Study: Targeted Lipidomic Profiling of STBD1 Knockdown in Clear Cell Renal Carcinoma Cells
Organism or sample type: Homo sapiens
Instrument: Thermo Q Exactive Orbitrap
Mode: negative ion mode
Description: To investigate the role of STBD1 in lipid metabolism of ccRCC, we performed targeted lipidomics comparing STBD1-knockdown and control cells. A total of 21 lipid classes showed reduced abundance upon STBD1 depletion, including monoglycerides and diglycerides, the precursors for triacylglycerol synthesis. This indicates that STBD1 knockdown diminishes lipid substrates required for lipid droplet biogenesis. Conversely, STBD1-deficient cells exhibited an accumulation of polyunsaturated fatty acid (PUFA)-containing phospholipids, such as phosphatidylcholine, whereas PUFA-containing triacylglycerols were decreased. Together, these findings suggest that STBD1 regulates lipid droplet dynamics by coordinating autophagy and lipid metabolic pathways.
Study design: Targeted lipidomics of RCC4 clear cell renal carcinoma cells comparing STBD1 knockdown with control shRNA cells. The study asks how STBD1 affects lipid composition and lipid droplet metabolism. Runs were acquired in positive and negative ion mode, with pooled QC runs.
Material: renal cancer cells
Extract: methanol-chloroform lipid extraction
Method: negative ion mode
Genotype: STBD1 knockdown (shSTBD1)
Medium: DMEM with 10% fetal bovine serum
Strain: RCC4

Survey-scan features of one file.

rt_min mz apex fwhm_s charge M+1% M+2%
0.03 348.8695 7.6e5 3 - - -
0.07 241.8988 1.9e5 13 - - -
0.15 214.8796 2.9e5 15 - - -
0.28 205.8393 3.7e5 8 - - -
0.28 207.8364 3.6e5 8 - - -
0.36 225.7981 2.4e5 29 - - -
0.36 329.8461 1.7e5 21 1 20 72
0.47 358.8261 1.7e5 19 - - -
0.50 201.8488 3.4e5 19 1 14 15
0.50 256.9062 2.0e5 21 1 14 -
0.50 303.8986 1.8e5 21 1 27 -
0.52 200.8583 5.4e6 22 - - -
0.52 258.9007 1.9e6 21 - - -
0.52 201.8585 1.3e6 22 - - -
0.52 443.8235 7.2e5 21 1 30 64
0.52 300.7844 5.6e5 19 - - -
0.52 215.8456 3.8e5 21 - - -
0.52 567.8295 3.8e5 17 1 41 48
0.52 242.9056 3.2e5 22 - - -
0.52 401.8809 2.1e5 19 1 38 -
0.52 283.7814 1.9e5 19 - - -
0.55 200.8512 1.4e6 21 1 3 27
0.55 417.8759 1.4e6 17 1 33 12
0.55 299.7764 9.7e5 17 1 32 22
0.55 259.9006 4.2e5 22 1 7 -
0.55 326.8883 2.2e5 21 - - -
0.58 415.8814 2.0e5 17 - - -
0.63 312.8363 2.0e5 21 - - -
0.63 222.8404 1.9e5 21 - - -
0.66 340.9403 6.0e5 25 1 24 -
0.71 319.8172 7.7e5 6 1 14 97
0.71 261.7751 3.6e5 6 - - -
0.71 263.7722 3.4e5 6 - - -
0.74 212.9104 2.0e6 6 - - -
0.74 216.8534 4.9e5 5 - - -
0.76 267.0735 2.4e7 5 1 11 -
0.76 243.0621 5.6e6 5 - - -
0.76 278.9815 8.7e5 5 - - -
0.76 217.1190 7.7e5 6 - - -
0.76 289.1018 2.9e5 6 - - -
0.76 268.0706 2.3e5 5 - - -
0.76 244.1301 2.2e5 6 - - -
0.76 258.1459 1.7e5 6 - - -
0.79 335.0611 1.4e6 5 1 11 -
0.79 289.0680 7.2e5 6 - - -
0.79 403.0469 6.8e5 5 - - -
0.79 225.0612 5.6e5 5 - - -
0.79 367.1052 5.3e5 6 - - -
0.79 229.1554 5.3e5 5 - - -
0.79 401.0790 3.8e5 6 - - -
0.79 242.0797 3.5e5 8 - - -
0.79 214.0482 2.4e5 8 - - -
0.81 277.0737 3.0e6 6 1 9 -
0.81 384.9355 1.5e6 5 - - -
0.81 452.9231 9.7e5 5 - - -
0.81 276.0774 7.3e5 5 - - -
0.81 213.0489 7.1e5 6 - - -
0.81 520.9103 6.9e5 5 - - -
0.81 270.9893 5.5e5 6 - - -
0.81 201.0376 5.2e5 5 - - -
0.81 248.0540 4.1e5 6 - - -
0.81 588.8980 3.9e5 5 - - -
0.81 236.0151 3.9e5 5 - - -
0.81 302.1012 3.0e5 8 - - -
0.81 243.1712 2.6e5 6 - - -
0.81 292.9869 2.3e5 5 - - -
0.81 360.9751 2.0e5 6 - - -
0.81 217.0522 1.9e5 5 - - -
0.84 243.9680 1.3e6 8 - - -
0.84 226.9626 3.8e5 6 - - -
0.84 242.0468 2.1e5 5 - - -
0.84 604.8722 2.1e5 5 - - -
0.84 267.9920 1.8e5 6 - - -
0.84 306.0769 1.7e5 14 - - -
0.86 242.1762 3.0e5 10 1 13 -
0.89 369.1710 2.7e5 11 - - -
0.95 568.1412 1.7e5 8 1 39 12
0.97 265.1481 1.6e6 10 1 11 5
0.97 534.2282 1.2e6 8 1 37 7
0.97 420.2509 9.2e5 6 1 22 -
0.97 374.2452 6.1e5 6 1 24 -
0.97 459.2030 5.3e5 8 1 30 6
0.97 835.3884 4.8e5 6 1 48 15
0.97 355.1559 1.8e5 10 1 31 -
1.00 513.1225 1.2e6 10 1 34 8
1.00 221.1544 5.3e5 8 1 11 -
1.00 309.1710 2.7e5 7 - - -
1.00 449.1741 1.7e5 7 1 32 32
1.03 293.1762 4.3e6 8 1 18 2
1.03 356.9144 2.1e6 13 1 27 12
1.03 236.1052 8.0e5 6 1 15 -
1.03 393.1015 3.4e5 8 1 24 -
1.03 354.9200 2.3e5 11 1 12 -
1.03 238.8146 2.3e5 13 - - -
1.03 342.8624 1.7e5 13 1 29 15
1.03 431.1841 1.7e5 6 1 32 -
1.06 239.1287 1.1e6 8 1 11 -
1.08 423.2181 1.9e6 13 1 28 5
1.08 340.9404 1.2e6 18 1 24 5
1.08 222.8405 2.9e5 19 - - -
1.11 200.8585 2.4e6 26 - - -
1.11 258.9008 8.1e5 26 - - -
1.11 201.8586 6.2e5 26 1 4 3
1.11 242.9057 4.3e5 6 - - -
1.11 200.8515 3.0e5 24 - - -
1.11 259.9007 1.8e5 23 - - -
1.14 666.0603 3.0e5 10 1 50 17
1.19 417.8762 1.8e5 21 1 40 11
1.24 353.1762 4.6e5 10 1 24 4
1.35 524.2787 2.1e5 8 1 29 -
1.43 500.2790 3.4e5 10 1 28 -
1.51 509.2890 1.7e5 12 1 26 5
1.68 407.2233 1.7e6 12 1 27 4
1.80 540.3311 7.7e5 11 1 27 5
1.83 566.3467 5.4e5 15 1 33 5
1.85 573.3905 8.8e6 11 1 29 6
1.85 478.2942 4.8e5 14 1 27 -
1.85 641.3780 4.6e5 11 1 36 7
1.85 513.3690 3.8e5 8 1 24 -
1.88 572.3845 5.8e5 11 - - -
1.88 709.3654 2.1e5 11 1 31 9
1.90 599.3206 5.2e5 11 1 32 7
1.93 485.3381 2.3e6 10 1 23 5
1.98 524.2999 2.4e5 10 1 22 6
2.12 436.2840 7.8e5 10 1 24 -
2.23 462.3000 2.1e5 11 1 27 -
2.52 568.3629 6.7e5 11 1 30 7
2.64 480.3103 4.4e5 11 1 28 4
3.06 464.3152 5.0e5 12 1 27 4
3.49 396.2185 2.0e5 11 1 26 3
3.51 465.3050 3.3e5 12 1 30 4
3.91 293.1762 2.5e5 11 1 17 -
3.94 355.1585 1.4e6 10 1 15 3
3.94 400.1563 3.4e5 12 1 25 3
3.94 384.1613 2.5e5 12 1 28 3
3.94 374.1324 2.3e5 11 1 23 36
3.94 610.3910 1.7e5 10 1 46 -
4.10 381.1742 5.2e5 11 1 21 5
4.10 426.1721 2.0e5 10 1 27 -
5.29 443.2479 1.9e5 11 1 28 11
5.37 865.5032 5.5e5 17 1 58 -
5.58 383.1898 1.4e6 9 1 25 3
5.58 293.1761 3.6e5 9 1 19 -
5.58 316.9481 2.8e5 13 1 6 -
5.58 452.9232 2.5e5 11 1 7 -
5.58 402.1637 2.5e5 8 1 23 30
5.58 248.9605 2.3e5 11 - - -
5.58 384.9356 2.2e5 13 1 6 -
5.58 378.9187 2.0e5 11 1 8 -
5.58 446.9063 1.8e5 11 1 12 -
5.58 520.9105 1.8e5 11 1 8 -
5.58 666.4539 1.7e5 6 1 52 13
5.58 514.8935 1.7e5 11 1 10 -
5.69 867.5185 1.7e5 19 1 63 17
5.82 915.5999 1.7e5 8 1 54 21
6.48 881.5189 2.4e5 9 1 43 18
6.56 819.5187 1.8e6 18 1 50 15
6.56 1354.7850 1.7e6 8 1 80 34
6.56 1422.7731 3.7e5 8 1 72 34
6.56 793.5031 2.7e5 22 1 48 -
6.56 887.5060 2.0e5 21 1 59 -
6.67 1151.7056 2.3e6 8 1 62 25
6.67 1219.6928 5.3e5 8 1 68 23
6.67 1287.6807 2.3e5 8 1 66 32
6.84 719.5349 7.3e5 11 1 43 10
6.84 881.5189 1.9e5 8 1 44 -
6.94 907.5347 3.8e5 8 1 55 18
6.97 1356.8005 3.7e5 8 1 74 40
7.00 722.4982 9.2e5 11 1 42 10
7.00 807.5030 2.2e5 13 1 44 15
7.02 813.5382 1.9e5 10 1 50 16
7.05 745.5506 1.0e6 10 1 47 11
7.05 526.4479 4.8e5 8 1 45 14
7.05 516.4191 3.6e5 8 - - -
7.05 517.4235 2.0e5 8 - - -
7.08 1153.7216 4.1e5 8 1 61 29
7.11 857.5188 9.9e5 6 1 46 14
7.11 833.5186 5.5e5 16 1 48 16
7.11 771.5186 1.7e5 24 1 56 18
7.22 883.5343 4.4e6 10 1 51 15
7.22 951.5214 5.8e5 8 1 49 19
7.22 1019.5088 2.5e5 10 1 63 18
7.24 748.5135 6.8e5 18 1 43 16
7.27 716.5321 5.5e5 8 1 45 11
7.27 909.5503 5.4e5 10 1 57 15
7.27 706.5033 2.8e5 6 1 44 35
7.30 721.5505 2.5e5 10 1 53 11
7.38 859.5346 4.6e5 10 1 43 14
7.46 742.5480 3.9e5 8 1 43 13
7.49 733.5507 4.3e5 10 1 43 12
7.49 732.5190 1.9e5 8 1 41 38
7.51 828.5630 1.8e6 8 1 45 12
7.51 883.5346 9.3e5 8 1 51 -
7.51 821.5343 2.4e5 21 1 47 -
7.51 896.5503 2.1e5 8 1 67 -
7.65 824.5453 1.1e6 10 1 49 -
7.65 747.5182 8.0e5 21 1 49 -
7.65 892.5325 1.8e5 10 1 50 -
7.68 885.5499 1.1e6 10 1 55 16
7.68 847.5342 2.2e5 10 1 51 -
